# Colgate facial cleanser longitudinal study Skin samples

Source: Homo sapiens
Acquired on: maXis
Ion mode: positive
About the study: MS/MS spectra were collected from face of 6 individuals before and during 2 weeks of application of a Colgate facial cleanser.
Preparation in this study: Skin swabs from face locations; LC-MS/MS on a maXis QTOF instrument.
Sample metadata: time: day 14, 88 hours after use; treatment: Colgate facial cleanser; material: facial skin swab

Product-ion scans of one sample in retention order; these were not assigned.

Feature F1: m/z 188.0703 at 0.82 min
```
111.0500/0.08,
119.0693/0.09,
145.9178/0.15,
146.0612/0.25,
159.9617/0.05,
163.9364/0.07,
163.9695/0.11,
170.0070/0.03,
177.9830/0.10,
181.9462/0.10,
183.9682/0.08,
188.0684/1.00
```

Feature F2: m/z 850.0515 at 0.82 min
```
191.9505/0.03,
212.9122/0.03,
233.9025/0.04,
234.9750/0.03,
245.9413/0.10,
278.9667/0.04,
299.9327/0.04,
321.9180/0.03,
328.9360/0.03,
328.9702/0.04,
337.9554/0.03,
338.9438/0.03,
359.9577/0.05,
411.9358/0.04,
471.9581/0.06,
483.9712/0.04,
523.9459/0.04,
543.9571/0.05,
573.9980/0.04,
583.9714/0.03,
586.9639/0.05,
635.9763/0.03,
675.9769/0.14,
808.0031/1.00,
809.0013/0.14,
850.0559/0.38
```

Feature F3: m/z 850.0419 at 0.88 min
```
175.9990/0.03,
215.9718/0.03,
227.9231/0.04,
276.9792/0.03,
318.9272/0.03,
325.0587/0.03,
355.2115/0.04,
372.9581/0.03,
391.9377/0.03,
431.9548/0.03,
451.9431/0.04,
471.9592/0.03,
523.9578/0.05,
543.9704/0.06,
563.9716/0.12,
583.9751/0.05,
584.8732/0.03,
655.9797/0.06,
675.9788/0.19,
676.9880/0.05,
695.9866/0.03,
808.0054/1.00,
809.0372/0.05
```

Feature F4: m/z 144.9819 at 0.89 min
```
121.9648/0.96,
131.9680/0.34,
134.9763/0.22,
144.9837/1.00
```

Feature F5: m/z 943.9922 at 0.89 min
```
181.0876/0.04,
232.1020/0.04,
375.2161/0.16,
418.0417/0.06,
452.0912/0.02,
508.4711/0.02,
598.2390/0.03,
763.7650/0.08,
832.0069/0.05,
901.2168/0.06,
901.9826/0.02,
944.0008/1.00
```

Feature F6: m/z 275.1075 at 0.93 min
```
99.1141/0.10,
130.9732/0.16,
138.9769/0.04,
215.0909/0.05,
257.2547/0.18,
273.1905/0.09,
275.1095/1.00
```

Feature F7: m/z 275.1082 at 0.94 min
```
157.9671/0.14,
203.0852/0.13,
205.0004/0.04,
211.9882/0.12,
217.1044/0.06,
235.9322/0.15,
258.2631/0.10,
275.1110/1.00
```

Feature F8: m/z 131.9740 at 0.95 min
```
86.0943/0.62,
86.6548/0.15,
131.9769/1.00
```

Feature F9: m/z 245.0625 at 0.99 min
```
109.0981/0.15,
177.0415/0.06,
189.1745/0.13,
199.1085/0.24,
218.0165/0.12,
219.2176/0.13,
245.0606/1.00
```

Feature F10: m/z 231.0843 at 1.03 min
```
109.0993/0.05,
159.0804/0.06,
173.0817/0.04,
175.1521/0.06,
184.2276/0.06,
195.0741/0.05,
209.0750/0.05,
212.0411/0.08,
231.0805/1.00
```

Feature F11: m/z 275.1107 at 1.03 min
```
148.0632/0.80,
216.9620/0.97,
235.0232/0.90,
254.0203/1.00,
257.2348/0.35,
259.1271/0.23,
271.0916/0.72,
273.1844/0.93
```

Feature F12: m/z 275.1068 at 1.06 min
```
224.1027/0.16,
241.1776/0.13,
255.2674/0.11,
257.2515/0.16,
270.9538/0.12,
273.1223/0.08,
273.1587/0.06,
273.2638/0.10,
275.1097/1.00
```

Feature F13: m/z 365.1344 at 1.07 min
```
217.0376/0.47,
277.0907/0.78,
295.1539/0.70,
299.1254/0.55,
301.1392/1.00,
311.9558/0.15,
318.2626/0.16,
319.1685/0.67,
321.1237/0.73,
321.1535/0.23,
322.3582/0.64,
341.1757/0.55,
343.9704/0.71,
345.2015/0.48,
363.0795/0.70,
363.1755/0.77
```

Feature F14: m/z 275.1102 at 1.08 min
```
195.1409/0.12,
252.9573/0.03,
255.1582/0.04,
256.1498/0.07,
258.2503/0.10,
275.1087/1.00
```

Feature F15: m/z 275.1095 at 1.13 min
```
158.9833/0.09,
211.9764/0.07,
217.1122/0.13,
253.0110/0.11,
256.1581/0.09,
257.2621/0.08,
273.1409/0.06,
275.1109/1.00
```

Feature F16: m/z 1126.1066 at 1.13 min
```
170.0598/0.06,
188.0702/0.51,
189.0758/0.09,
205.0964/1.00,
206.0971/0.15,
371.9574/0.04,
485.7245/0.04,
550.7114/0.04,
563.9780/0.05,
566.9623/0.03,
633.9912/0.04,
662.4734/0.04,
745.2195/0.04,
789.9772/0.06,
892.7992/0.05,
899.7390/0.03,
922.0070/0.44,
922.9947/0.11,
923.0662/0.04
```

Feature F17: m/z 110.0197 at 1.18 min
```
96.5083/0.23,
97.5126/0.13,
98.5125/1.00,
98.6016/0.10,
98.6622/0.06
```

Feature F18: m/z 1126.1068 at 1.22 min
```
188.0727/0.31,
202.0583/0.03,
205.0979/1.00,
206.1026/0.10,
207.1055/0.03,
677.9736/0.04,
791.0142/0.04,
922.0142/0.21,
923.0003/0.08
```

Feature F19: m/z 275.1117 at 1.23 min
```
159.0887/0.10,
170.1194/0.16,
205.0935/0.11,
208.2106/0.19,
228.9834/0.16,
231.0839/0.13,
273.1158/0.21,
273.1652/0.18,
275.1081/1.00
```

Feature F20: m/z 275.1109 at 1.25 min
```
158.0724/0.05,
188.0581/0.06,
219.2048/0.07,
257.1987/0.09,
258.2408/0.04,
273.1173/0.04,
273.2088/0.08,
275.1079/1.00
```

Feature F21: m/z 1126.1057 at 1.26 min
```
146.0630/0.03,
188.0697/0.65,
189.0743/0.05,
205.0957/1.00,
206.0972/0.20,
206.9610/0.05,
207.0989/0.04,
208.0968/0.03,
789.9769/0.04,
922.0094/0.32,
923.0148/0.04,
923.9644/0.04,
924.0164/0.04
```

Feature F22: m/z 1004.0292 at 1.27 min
```
255.1051/0.14,
291.9157/0.10,
373.9190/0.07,
407.0264/0.09,
495.2086/0.07,
677.9581/0.06,
683.1545/0.07,
702.0630/0.05,
734.9265/0.09,
789.8207/0.03,
943.6364/0.04,
943.9985/1.00,
944.9895/0.22,
1002.0080/0.04
```

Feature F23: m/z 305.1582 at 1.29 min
```
241.1964/0.10,
246.0707/0.11,
259.1336/0.12,
285.1077/0.10,
303.0934/0.14,
303.1909/0.08,
305.1563/1.00
```

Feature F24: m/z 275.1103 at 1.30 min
```
95.0830/0.07,
211.9878/0.06,
217.1090/0.04,
232.0859/0.06,
248.9934/0.07,
251.0363/0.05,
252.0808/0.08,
257.2494/0.13,
273.1569/0.07,
275.1066/1.00
```

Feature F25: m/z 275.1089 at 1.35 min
```
99.0836/0.08,
180.1076/0.05,
185.0132/0.06,
187.0794/0.07,
188.9067/0.06,
217.1058/0.08,
228.9792/0.07,
233.9531/0.06,
239.2010/0.09,
257.2254/0.05,
257.2565/0.03,
259.0125/0.09,
259.1160/0.30,
275.1097/1.00
```

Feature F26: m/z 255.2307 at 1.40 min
```
98.1053/0.15,
99.0802/0.41,
103.0419/0.40,
107.0885/0.20,
112.0487/0.21,
115.0716/0.25,
123.1162/0.36,
124.1218/0.38,
129.0944/0.28,
135.1181/0.33,
160.0821/0.16,
162.9983/0.29,
163.1458/0.50,
171.1372/0.18,
171.8968/0.14,
179.1802/0.44,
182.1498/0.15,
183.1196/0.25,
195.0909/0.23,
197.1882/0.21,
213.1869/0.31,
219.2098/0.78,
220.2071/0.19,
237.1830/0.16,
237.2233/0.83,
237.8858/0.35,
239.1557/1.00,
240.0466/0.20
```

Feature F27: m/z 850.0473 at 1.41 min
```
227.9270/0.04,
339.9341/0.04,
411.9612/0.04,
431.9341/0.03,
451.9601/0.05,
471.9688/0.04,
524.9500/0.03,
541.9732/0.04,
543.9545/0.07,
563.9786/0.04,
655.9818/0.05,
675.9806/0.05,
808.0027/1.00,
808.9976/0.15,
810.0129/0.04,
850.0551/0.25
```

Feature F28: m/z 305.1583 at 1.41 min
```
115.0767/0.17,
172.8602/0.09,
201.0358/0.11,
210.1210/0.11,
244.1476/0.05,
259.2383/0.10,
268.1565/0.13,
276.1500/0.14,
285.1888/0.03,
303.0991/0.14,
303.2189/0.09,
305.1613/1.00
```

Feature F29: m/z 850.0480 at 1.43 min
```
246.9180/0.06,
248.9155/0.04,
289.9413/0.06,
297.9377/0.04,
298.9153/0.04,
300.9187/0.03,
320.9189/0.05,
359.9396/0.08,
451.9530/0.09,
471.9693/0.04,
496.9136/0.05,
523.9485/0.06,
543.9493/0.04,
563.9557/0.03,
583.9761/0.08,
592.4288/0.04,
604.9998/0.03,
621.4360/0.03,
655.9844/0.04,
656.0070/0.04,
675.9787/0.20,
693.9995/0.03,
695.9891/0.04,
807.9979/1.00,
809.0070/0.21,
810.0071/0.05,
850.0547/0.27
```

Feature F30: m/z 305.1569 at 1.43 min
```
146.0663/0.11,
176.0625/0.12,
187.0984/0.11,
225.0412/0.08,
230.8259/0.03,
245.1087/0.12,
277.0225/0.08,
283.0380/0.08,
305.1594/1.00
```

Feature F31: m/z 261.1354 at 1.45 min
```
167.0415/1.00,
170.1157/0.51,
213.0900/0.72,
244.1103/0.76
```

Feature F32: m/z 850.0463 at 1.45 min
```
216.9487/0.05,
227.9264/0.05,
236.9544/0.06,
245.9411/0.04,
248.9234/0.07,
271.0262/0.04,
271.9317/0.04,
288.9764/0.05,
299.1949/0.05,
299.9251/0.05,
315.1883/0.04,
451.9573/0.05,
480.9967/0.04,
503.9444/0.04,
543.9606/0.07,
563.9963/0.05,
605.9943/0.04,
635.9735/0.07,
645.0295/0.04,
655.9843/0.10,
675.9686/0.06,
677.0074/0.05,
693.9777/0.05,
695.9896/0.07,
696.9951/0.05,
807.9988/1.00,
809.0038/0.25,
850.0490/0.65
```

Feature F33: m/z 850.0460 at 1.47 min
```
110.8656/0.04,
236.9555/0.05,
243.9476/0.04,
247.9286/0.04,
299.9280/0.06,
320.9177/0.03,
329.9819/0.05,
340.9307/0.03,
388.9874/0.04,
391.9342/0.03,
436.9917/0.03,
462.7927/0.04,
521.1389/0.04,
543.9602/0.07,
563.9653/0.07,
583.9666/0.08,
655.9890/0.04,
675.9766/0.15,
807.9971/1.00,
809.0000/0.14,
850.0482/0.22
```

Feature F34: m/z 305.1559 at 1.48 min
```
133.0838/0.19,
217.0938/0.21,
245.0687/0.19,
249.1795/0.12,
267.1081/0.18,
271.2215/0.14,
276.0828/0.20,
283.1551/0.15,
285.0909/0.13,
303.1358/0.14,
305.1549/1.00
```

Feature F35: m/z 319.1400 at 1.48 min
```
158.0949/0.09,
159.9740/0.05,
183.0102/0.10,
183.0931/0.13,
259.1129/0.41,
285.2885/0.15,
289.0341/0.17,
301.1373/0.10,
303.1394/0.20,
319.1377/1.00
```

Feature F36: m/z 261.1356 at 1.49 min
```
149.0338/0.27,
198.1324/0.26,
203.1238/0.26,
236.9928/0.40,
237.0258/0.38,
243.2381/0.16,
244.1175/1.00,
245.0693/0.40
```

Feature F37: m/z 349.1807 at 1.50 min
```
216.0193/0.16,
217.0813/0.25,
225.0655/0.19,
258.7266/0.12,
291.0725/0.17,
301.0693/0.27,
303.1204/0.17,
322.8366/0.08,
327.0146/0.23,
327.1664/0.47,
328.1649/0.32,
347.2614/0.22,
349.1793/1.00
```

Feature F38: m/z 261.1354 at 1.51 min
```
132.1019/0.12,
159.9945/0.01,
173.0812/0.02,
185.0828/0.02,
197.1070/0.02,
202.9414/0.02,
243.1605/0.02,
244.1117/0.07,
245.1018/0.02,
255.9380/0.02,
261.1320/1.00
```

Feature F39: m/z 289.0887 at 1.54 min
```
133.1034/0.16,
255.2236/0.12,
256.9482/0.20,
261.1229/0.19,
273.0854/0.11,
289.0878/1.00
```

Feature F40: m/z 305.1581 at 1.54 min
```
105.0335/0.10,
183.0084/0.07,
195.1349/0.09,
217.0844/0.17,
289.2535/0.10,
303.0897/0.10,
303.2905/0.06,
305.1552/1.00
```

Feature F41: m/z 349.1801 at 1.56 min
```
110.1018/0.13,
186.0950/0.11,
217.0832/0.12,
231.0628/0.12,
234.9873/0.09,
274.9879/0.10,
286.8601/0.08,
291.1164/0.07,
304.1396/0.05,
305.1333/0.08,
311.1907/0.08,
313.2946/0.10,
315.2332/0.08,
322.1562/0.09,
327.1626/0.45,
328.1646/0.12,
347.1470/0.03,
349.1803/1.00
```

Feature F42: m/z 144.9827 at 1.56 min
```
116.0716/0.23,
121.9666/0.65,
122.9665/0.26,
131.9719/0.18,
144.9844/1.00
```

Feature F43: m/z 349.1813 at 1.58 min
```
122.0800/0.13,
167.0094/0.20,
185.0783/0.17,
209.0271/0.07,
209.2025/0.04,
218.0870/0.13,
231.1364/0.10,
246.9289/0.12,
304.0677/0.09,
304.1440/0.12,
326.9328/0.09,
327.1535/0.28,
328.1630/0.21,
328.3122/0.06,
328.7594/0.04,
329.2446/0.07,
333.2237/0.21,
345.1595/0.09,
346.9691/0.04,
349.1819/1.00
```

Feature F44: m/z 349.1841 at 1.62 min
```
98.0142/0.10,
168.0973/0.11,
175.1109/0.09,
224.0833/0.07,
243.0863/0.10,
259.0713/0.09,
260.0981/0.15,
285.1392/0.11,
327.1613/0.24,
331.1148/0.12,
340.2148/0.08,
349.1829/1.00
```

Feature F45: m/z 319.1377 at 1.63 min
```
151.0881/0.19,
253.0562/0.11,
260.1142/0.17,
281.0981/0.17,
296.9383/0.08,
319.1363/1.00
```

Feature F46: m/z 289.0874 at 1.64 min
```
83.0825/0.10,
107.0714/0.16,
160.9432/0.13,
161.8265/0.03,
175.1071/0.11,
183.0992/0.09,
216.1837/0.08,
223.9780/0.16,
231.0907/0.08,
283.9079/0.13,
287.1163/0.07,
289.0880/1.00
```

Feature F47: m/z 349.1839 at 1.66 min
```
179.0581/0.13,
185.0801/0.10,
191.0046/0.10,
221.0474/0.09,
229.1828/0.06,
247.0803/0.05,
258.0238/0.10,
266.1007/0.10,
288.1320/0.07,
289.1790/0.10,
291.0831/0.09,
303.1828/0.07,
320.1968/0.11,
327.1628/0.18,
328.1760/0.11,
347.1436/0.09,
347.1810/0.08,
347.3226/0.10,
349.1882/1.00
```

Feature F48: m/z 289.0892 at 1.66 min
```
164.1441/0.15,
196.1690/0.04,
217.0365/0.11,
219.1462/0.14,
225.9600/0.13,
249.0681/0.18,
267.0232/0.10,
289.0861/1.00
```

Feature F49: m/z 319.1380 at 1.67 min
```
129.0476/0.70,
164.1570/1.00,
194.0834/0.62,
201.0658/0.57,
215.9478/0.19,
261.1861/0.45,
277.1281/0.35,
301.1826/0.28,
303.1443/0.63,
304.1525/0.51,
317.1515/0.53,
317.2991/0.51
```

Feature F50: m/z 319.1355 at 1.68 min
```
152.0979/0.09,
188.0733/0.08,
248.9564/0.06,
259.1302/0.11,
260.1214/0.13,
273.0397/0.05,
275.1442/0.10,
278.0371/0.12,
283.1592/0.08,
290.1663/0.05,
301.2412/0.10,
317.1673/0.10,
319.1346/1.00
```

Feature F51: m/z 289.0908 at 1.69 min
```
182.0285/0.16,
217.1625/0.15,
231.1658/0.15,
243.0839/0.21,
245.0611/0.15,
248.0525/0.24,
252.2116/0.19,
271.2681/0.20,
273.0858/0.16,
287.1939/0.12,
289.0933/1.00
```
